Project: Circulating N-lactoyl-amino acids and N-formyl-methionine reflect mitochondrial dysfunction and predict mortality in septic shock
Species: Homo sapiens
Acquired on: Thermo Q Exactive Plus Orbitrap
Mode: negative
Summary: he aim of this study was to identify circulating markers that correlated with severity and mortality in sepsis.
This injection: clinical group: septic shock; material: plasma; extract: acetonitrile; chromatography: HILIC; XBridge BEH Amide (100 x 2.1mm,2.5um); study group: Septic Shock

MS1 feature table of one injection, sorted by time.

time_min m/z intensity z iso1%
2.10 156.041 5.1e5 - -
2.10 117.019 4.2e5 - -
2.10 433.115 2.6e5 - -
2.10 99.009 2.6e5 - -
2.10 124.052 2.3e5 - -
2.10 99.020 1.4e5 - -
2.10 224.763 1.2e5 - -
2.10 152.043 1.0e5 - -
2.10 267.091 8.6e4 - -
2.10 220.767 7.3e4 - -
2.12 222.765 1.7e5 - -
2.12 181.842 1.4e5 - -
2.12 451.308 1.2e5 - -
2.12 179.035 9.0e4 - -
2.12 106.041 8.7e4 - -
2.12 140.919 8.1e4 - -
2.12 186.992 6.2e4 - -
2.13 115.003 6.3e5 - -
2.13 353.125 5.8e5 - -
2.13 166.059 3.3e5 - -
2.13 457.067 2.9e5 - -
2.13 555.203 2.6e5 - -
2.13 85.029 1.7e5 - -
2.13 353.944 1.6e5 - -
2.13 198.113 1.4e5 - -
2.13 108.274 1.2e5 - -
2.13 211.047 1.0e5 - -
2.13 335.151 9.7e4 - -
2.13 119.050 9.5e4 - -
2.13 142.917 8.9e4 - -
2.13 201.113 8.3e4 - -
2.13 156.012 7.9e4 - -
2.15 353.132 1.3e6 1 17
2.15 180.842 8.9e5 - -
2.15 178.844 8.4e5 - -
2.15 151.040 7.1e5 - -
2.15 435.073 5.9e5 1 23
2.15 707.279 5.5e5 - -
2.15 435.054 4.9e5 - -
2.15 119.035 4.3e5 - -
